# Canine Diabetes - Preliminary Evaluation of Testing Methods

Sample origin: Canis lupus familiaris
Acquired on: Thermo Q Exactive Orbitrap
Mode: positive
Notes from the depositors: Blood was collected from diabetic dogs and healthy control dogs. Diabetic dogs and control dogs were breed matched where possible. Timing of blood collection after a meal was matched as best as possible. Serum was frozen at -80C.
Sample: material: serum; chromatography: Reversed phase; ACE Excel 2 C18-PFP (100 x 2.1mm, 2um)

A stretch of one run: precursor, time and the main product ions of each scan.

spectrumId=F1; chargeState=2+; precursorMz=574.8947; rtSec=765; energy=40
M/Z;relative abundance
81.538;0.544
86.734;0.492
89.059;1.000
167.018;0.490
216.070;0.511
222.614;0.495
319.878;0.516
539.529;0.509
915.560;0.774
960.615;0.665
//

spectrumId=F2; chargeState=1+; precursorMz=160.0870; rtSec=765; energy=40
M/Z;relative abundance
81.974;0.344
83.139;0.371
92.083;1.000
123.491;0.323
160.086;0.872
//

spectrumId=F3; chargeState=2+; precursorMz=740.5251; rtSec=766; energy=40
M/Z;relative abundance
133.086;1.000
203.332;0.777
226.405;0.731
300.236;0.913
325.014;0.739
463.864;0.831
549.112;0.786
553.349;0.823
559.996;0.954
1173.595;0.871
//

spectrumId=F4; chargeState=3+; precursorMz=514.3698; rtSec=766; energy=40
M/Z;relative abundance
133.086;1.000
138.153;0.637
159.462;0.698
169.538;0.651
178.628;0.782
193.126;0.684
245.609;0.780
680.223;0.721
812.557;0.902
1294.151;0.756
//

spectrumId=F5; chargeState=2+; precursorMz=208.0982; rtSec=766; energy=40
M/Z;relative abundance
56.965;0.058
57.070;0.059
84.960;1.000
102.970;0.227
120.980;0.085
125.986;0.047
143.997;0.169
162.008;0.037
//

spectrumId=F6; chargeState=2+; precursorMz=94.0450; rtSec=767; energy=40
M/Z;relative abundance
54.034;0.042
59.521;0.167
68.527;0.101
71.029;1.000
71.530;0.125
72.028;0.097
80.034;0.494
80.535;0.057
82.537;0.138
118.035;0.048
//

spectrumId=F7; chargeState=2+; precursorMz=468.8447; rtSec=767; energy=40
M/Z;relative abundance
66.333;0.150
87.044;0.174
89.060;1.000
103.075;0.354
104.107;0.285
135.966;0.179
166.253;0.156
201.203;0.178
373.325;0.186
843.488;0.183
//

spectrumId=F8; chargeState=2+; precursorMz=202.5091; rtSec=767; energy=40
M/Z;relative abundance
64.613;0.863
125.964;1.000
155.974;0.932
164.813;0.857
168.531;0.858
179.771;0.791
252.691;0.819
261.278;0.833
292.051;0.858
390.441;0.823
//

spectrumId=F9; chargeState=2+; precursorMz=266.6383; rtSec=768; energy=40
M/Z;relative abundance
56.965;0.812
86.097;1.000
104.107;0.985
107.086;0.674
111.102;0.728
138.530;0.869
157.538;0.706
166.542;0.696
184.073;0.872
220.906;0.734
//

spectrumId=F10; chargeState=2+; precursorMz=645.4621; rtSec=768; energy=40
M/Z;relative abundance
89.060;1.000
101.096;0.116
103.075;0.367
115.111;0.150
133.086;0.333
145.122;0.146
147.101;0.148
159.138;0.106
173.154;0.153
191.127;0.122
//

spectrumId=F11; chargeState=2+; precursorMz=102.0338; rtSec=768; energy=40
M/Z;relative abundance
56.965;0.209
58.505;0.027
59.061;0.169
60.045;1.000
61.040;0.102
61.048;0.040
67.510;0.094
76.515;0.094
79.018;0.054
88.023;0.079
//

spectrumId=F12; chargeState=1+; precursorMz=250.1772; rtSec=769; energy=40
M/Z;relative abundance
61.077;0.984
70.472;0.954
79.197;0.870
250.175;1.000
//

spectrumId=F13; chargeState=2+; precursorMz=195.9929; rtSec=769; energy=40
M/Z;relative abundance
67.935;0.375
68.943;0.432
85.945;0.352
102.948;0.621
113.963;0.425
125.964;0.461
131.974;0.441
143.975;0.421
149.961;0.689
155.974;1.000
//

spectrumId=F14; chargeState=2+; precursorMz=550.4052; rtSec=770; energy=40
M/Z;relative abundance
87.044;0.134
87.081;0.128
89.060;1.000
101.060;0.156
101.096;0.277
103.076;0.522
133.085;0.251
145.123;0.122
147.101;0.125
159.138;0.323
//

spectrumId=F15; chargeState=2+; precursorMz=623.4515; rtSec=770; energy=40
M/Z;relative abundance
87.044;0.077
89.060;1.000
101.060;0.081
101.096;0.092
103.076;0.098
133.086;0.206
145.122;0.076
147.102;0.086
159.138;0.101
203.164;0.127
//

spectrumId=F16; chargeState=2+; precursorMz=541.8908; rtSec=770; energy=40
M/Z;relative abundance
89.059;1.000
103.075;0.275
126.223;0.125
133.086;0.192
147.101;0.122
159.138;0.219
195.794;0.119
204.745;0.128
270.192;0.135
382.579;0.118
//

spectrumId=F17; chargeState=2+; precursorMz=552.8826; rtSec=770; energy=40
M/Z;relative abundance
83.345;0.454
89.060;1.000
100.614;0.469
167.583;0.444
249.850;0.467
315.252;0.407
769.506;0.490
871.556;0.601
929.615;0.521
973.604;0.712
//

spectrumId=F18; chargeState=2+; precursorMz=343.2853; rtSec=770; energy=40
M/Z;relative abundance
51.109;0.225
69.736;0.199
73.745;0.219
85.029;0.878
93.878;0.203
116.280;0.198
133.657;0.223
184.073;1.000
264.269;0.359
566.449;0.242
//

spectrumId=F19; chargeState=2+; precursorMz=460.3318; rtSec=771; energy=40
M/Z;relative abundance
75.367;0.414
89.060;0.556
103.076;0.474
119.086;1.000
153.238;0.449
191.298;0.447
199.006;0.542
208.920;0.557
384.616;0.420
429.873;0.435
//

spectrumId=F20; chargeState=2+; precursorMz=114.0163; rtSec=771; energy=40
M/Z;relative abundance
59.521;0.109
68.527;0.077
71.029;1.000
74.060;0.068
80.034;0.528
82.537;0.250
90.001;0.065
91.001;0.102
99.006;0.143
100.006;0.073
//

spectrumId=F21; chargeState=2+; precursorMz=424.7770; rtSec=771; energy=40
M/Z;relative abundance
71.073;0.095
86.096;0.627
93.037;0.096
111.116;0.090
125.000;0.136
343.194;1.000
344.195;0.181
506.361;0.521
507.362;0.108
524.281;0.102
//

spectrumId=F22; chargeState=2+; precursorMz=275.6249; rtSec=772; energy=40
M/Z;relative abundance
50.613;0.951
56.528;0.889
89.127;0.899
94.547;0.916
124.283;0.977
152.876;1.000
173.479;0.984
297.802;0.969
390.157;0.982
//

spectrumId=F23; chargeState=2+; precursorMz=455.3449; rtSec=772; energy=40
M/Z;relative abundance
89.060;1.000
101.096;0.268
103.076;0.620
147.103;0.239
159.138;0.169
265.687;0.165
369.910;0.176
504.071;0.178
550.169;0.177
881.196;0.202
//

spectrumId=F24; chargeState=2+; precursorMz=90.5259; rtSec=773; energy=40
M/Z;relative abundance
54.268;0.817
68.482;0.860
157.361;1.000
181.015;0.920
//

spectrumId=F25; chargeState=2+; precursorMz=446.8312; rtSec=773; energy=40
M/Z;relative abundance
67.318;0.528
119.085;1.000
130.064;0.485
325.880;0.594
646.480;0.643
846.145;0.606
//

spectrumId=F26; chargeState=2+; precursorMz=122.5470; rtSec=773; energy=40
M/Z;relative abundance
56.965;0.753
58.505;0.080
67.510;0.357
70.013;0.068
76.515;0.386
79.018;0.788
88.023;1.000
90.526;0.076
97.029;0.099
99.531;0.094
//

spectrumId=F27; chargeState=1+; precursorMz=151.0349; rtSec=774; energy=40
M/Z;relative abundance
78.999;0.043
87.004;0.069
88.004;0.825
97.009;1.000
106.015;0.109
111.020;0.082
115.964;0.250
116.972;0.084
133.975;0.147
138.980;0.042
//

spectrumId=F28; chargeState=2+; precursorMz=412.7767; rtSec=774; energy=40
M/Z;relative abundance
71.073;0.139
86.096;1.000
96.025;0.110
146.043;0.111
153.649;0.113
163.016;0.148
319.196;0.408
337.204;0.790
506.356;0.434
616.378;0.127
//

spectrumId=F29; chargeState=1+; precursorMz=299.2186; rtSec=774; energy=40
M/Z;relative abundance
57.070;0.119
67.054;0.134
72.095;0.098
83.086;0.125
85.943;0.124
85.968;0.094
234.030;0.100
274.934;0.086
299.218;1.000
//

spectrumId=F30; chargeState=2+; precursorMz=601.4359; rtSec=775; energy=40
M/Z;relative abundance
87.044;0.091
87.081;0.069
89.060;1.000
101.060;0.101
101.096;0.200
103.076;0.317
133.085;0.117
159.138;0.081
173.154;0.069
1184.997;0.065
//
